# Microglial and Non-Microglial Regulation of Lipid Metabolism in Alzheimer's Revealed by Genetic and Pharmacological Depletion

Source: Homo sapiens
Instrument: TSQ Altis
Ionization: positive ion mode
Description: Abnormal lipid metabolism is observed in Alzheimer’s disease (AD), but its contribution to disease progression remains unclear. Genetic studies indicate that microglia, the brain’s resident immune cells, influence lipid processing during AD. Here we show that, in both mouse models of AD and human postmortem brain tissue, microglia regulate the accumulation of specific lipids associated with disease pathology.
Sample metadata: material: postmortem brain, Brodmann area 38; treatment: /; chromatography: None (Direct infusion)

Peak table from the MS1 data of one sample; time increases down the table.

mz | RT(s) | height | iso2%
639.1 | 362 | 8.8e5 | -
657.4 | 362 | 7.0e5 | -
928.5 | 362 | 6.7e5 | -
706.4 | 362 | 5.7e5 | -
677.1 | 362 | 5.3e5 | -
625.2 | 362 | 2.0e6 | -
693.9 | 362 | 1.3e6 | -
656.7 | 362 | 9.1e5 | -
911.7 | 362 | 5.4e5 | -
830.4 | 362 | 4.9e5 | -
637.3 | 363 | 1.2e6 | -
674.5 | 363 | 1.0e6 | -
754.9 | 363 | 9.3e5 | -
675.4 | 363 | 8.7e5 | -
728.2 | 363 | 8.3e5 | -
730.8 | 363 | 7.5e5 | -
921.6 | 363 | 6.1e5 | -
727.3 | 363 | 6.1e5 | -
772.8 | 363 | 6.1e5 | -
831.5 | 363 | 5.3e5 | -
827.2 | 363 | 5.0e5 | -
802.4 | 364 | 1.1e6 | -
707.5 | 364 | 7.1e5 | -
724.0 | 364 | 6.7e5 | -
650.5 | 364 | 6.5e5 | -
778.9 | 364 | 5.9e5 | -
825.6 | 364 | 5.4e5 | -
702.2 | 364 | 5.1e5 | -
658.8 | 364 | 5.0e5 | -
631.5 | 365 | 1.2e6 | -
748.4 | 365 | 7.1e5 | -
659.1 | 365 | 4.9e5 | -
665.4 | 366 | 7.8e5 | -
807.6 | 366 | 7.7e5 | -
715.3 | 366 | 7.7e5 | -
716.1 | 366 | 7.1e5 | -
615.0 | 366 | 5.9e5 | -
604.4 | 366 | 5.6e5 | -
649.2 | 366 | 1.2e6 | -
651.9 | 366 | 1.0e6 | -
635.4 | 366 | 7.2e5 | -
690.6 | 366 | 5.4e5 | -
608.7 | 366 | 5.3e5 | -
954.2 | 366 | 5.3e5 | -
646.3 | 367 | 6.9e5 | -
722.2 | 367 | 6.2e5 | -
647.4 | 368 | 1.6e6 | -
675.0 | 368 | 9.7e5 | -
671.6 | 368 | 8.9e5 | -
630.2 | 368 | 8.5e5 | -
732.3 | 368 | 5.5e5 | -
717.2 | 368 | 5.1e5 | -
815.1 | 368 | 5.1e5 | -
762.6 | 369 | 1.2e6 | -
657.8 | 369 | 1.1e6 | -
763.7 | 369 | 1.1e6 | -
691.0 | 369 | 7.9e5 | -
801.7 | 369 | 7.9e5 | -
627.2 | 369 | 7.8e5 | -
734.2 | 369 | 6.4e5 | -
876.4 | 369 | 5.6e5 | -
659.3 | 370 | 7.5e5 | -
662.5 | 370 | 6.5e5 | -
735.4 | 370 | 6.3e5 | -
804.3 | 370 | 6.2e5 | -
845.9 | 370 | 6.2e5 | -
685.4 | 370 | 5.1e5 | -
758.3 | 370 | 1.1e6 | -
674.5 | 370 | 1.1e6 | -
620.2 | 370 | 1.1e6 | -
645.5 | 370 | 9.9e5 | -
730.5 | 370 | 9.6e5 | -
748.1 | 370 | 8.6e5 | -
600.5 | 370 | 8.2e5 | -
610.3 | 370 | 5.6e5 | -
701.4 | 370 | 5.1e5 | -
884.0 | 370 | 4.9e5 | -
723.5 | 371 | 1.2e6 | -
669.9 | 371 | 1.2e6 | -
705.1 | 371 | 1.2e6 | -
645.1 | 371 | 1.1e6 | -
903.7 | 371 | 6.7e5 | -
662.9 | 371 | 5.3e5 | -
773.5 | 371 | 5.2e5 | -
652.8 | 372 | 7.1e5 | -
612.8 | 372 | 6.1e5 | -
707.9 | 372 | 6.0e5 | -
777.2 | 372 | 5.9e5 | -
962.3 | 372 | 5.7e5 | -
780.7 | 373 | 1.7e6 | -
617.5 | 373 | 7.7e5 | -
702.8 | 373 | 7.0e5 | -
644.2 | 373 | 5.1e5 | -
647.1 | 374 | 1.1e6 | -
622.5 | 374 | 8.0e5 | -
663.3 | 374 | 6.4e5 | -
822.6 | 374 | 5.4e5 | -
611.6 | 374 | 5.2e5 | -
884.6 | 374 | 5.1e5 | -
660.6 | 374 | 9.9e5 | -
694.8 | 374 | 8.5e5 | -
600.9 | 374 | 8.3e5 | -
787.1 | 374 | 5.9e5 | -
748.9 | 374 | 5.7e5 | -
842.7 | 374 | 5.4e5 | -
934.7 | 374 | 5.4e5 | -
630.1 | 375 | 8.8e5 | -
720.0 | 375 | 6.8e5 | -
685.7 | 375 | 6.1e5 | -
718.5 | 376 | 1.2e6 | -
714.2 | 376 | 1.1e6 | -
760.2 | 376 | 9.6e5 | -
636.3 | 376 | 9.0e5 | -
710.9 | 376 | 8.7e5 | -
671.7 | 376 | 8.6e5 | -
641.8 | 376 | 7.6e5 | -
647.9 | 376 | 7.0e5 | -
607.8 | 376 | 7.0e5 | -
706.8 | 376 | 5.7e5 | -
752.3 | 377 | 1.1e6 | -
710.3 | 377 | 8.7e5 | -
829.5 | 377 | 6.6e5 | -
745.7 | 377 | 5.3e5 | -
927.7 | 377 | 5.0e5 | -
979.0 | 377 | 4.9e5 | -
824.5 | 378 | 1.2e6 | -
643.0 | 378 | 8.1e5 | -
745.2 | 378 | 5.5e5 | -
771.3 | 378 | 5.0e5 | -
674.0 | 378 | 9.0e5 | -
616.5 | 378 | 9.0e5 | -
653.8 | 378 | 7.2e5 | -
721.0 | 378 | 6.8e5 | -
914.1 | 378 | 5.4e5 | -
625.9 | 379 | 1.2e6 | -
718.1 | 379 | 1.1e6 | -
635.6 | 379 | 1.0e6 | -
643.4 | 379 | 7.6e5 | -
618.8 | 379 | 7.0e5 | -
623.1 | 379 | 6.9e5 | -
737.0 | 379 | 6.2e5 | -
844.6 | 379 | 4.9e5 | -
603.3 | 380 | 8.4e5 | -
621.6 | 380 | 7.8e5 | -
730.9 | 380 | 6.7e5 | -
660.1 | 381 | 9.6e5 | -
617.2 | 381 | 9.2e5 | -
656.1 | 381 | 7.4e5 | -
748.5 | 381 | 6.9e5 | -
608.1 | 381 | 6.7e5 | -
735.3 | 381 | 5.6e5 | -
688.9 | 382 | 9.9e5 | -
743.3 | 382 | 8.1e5 | -
752.4 | 382 | 1.2e6 | -
662.7 | 382 | 8.7e5 | -
725.2 | 382 | 8.2e5 | -
864.6 | 382 | 6.7e5 | -
678.1 | 382 | 6.7e5 | -
610.5 | 382 | 6.3e5 | -
633.7 | 382 | 6.0e5 | -
746.0 | 382 | 5.1e5 | -
725.5 | 383 | 1.5e6 | -
625.5 | 383 | 1.3e6 | -
673.1 | 383 | 5.9e5 | -
733.3 | 384 | 1.1e6 | -
732.6 | 384 | 1.1e6 | -
692.5 | 384 | 9.5e5 | -
606.9 | 384 | 8.7e5 | -
699.3 | 385 | 1.2e6 | -
631.0 | 385 | 9.2e5 | -
829.8 | 385 | 5.8e5 | -
686.0 | 386 | 6.8e5 | -
910.0 | 386 | 6.0e5 | -
838.2 | 386 | 4.9e5 | -
736.5 | 386 | 8.7e5 | -
786.6 | 386 | 7.9e5 | -
726.9 | 386 | 7.1e5 | -
851.7 | 386 | 5.3e5 | -
688.6 | 387 | 7.9e5 | -
699.7 | 387 | 6.6e5 | -
829.5 | 387 | 5.7e5 | -
620.5 | 387 | 5.5e5 | -
820.4 | 387 | 5.3e5 | -
670.0 | 388 | 1.2e6 | -
747.0 | 388 | 8.1e5 | -
667.1 | 388 | 7.4e5 | -
704.7 | 388 | 7.3e5 | -
743.6 | 388 | 6.7e5 | -
624.6 | 388 | 6.2e5 | -
613.1 | 389 | 1.3e6 | -
694.6 | 389 | 1.3e6 | -
723.3 | 389 | 1.0e6 | -
846.9 | 389 | 8.1e5 | -
808.1 | 389 | 7.1e5 | -
841.2 | 389 | 5.4e5 | -
673.9 | 390 | 1.1e6 | -
686.4 | 390 | 8.6e5 | -
705.6 | 390 | 8.2e5 | -
749.8 | 390 | 6.7e5 | -
807.0 | 390 | 5.7e5 | -
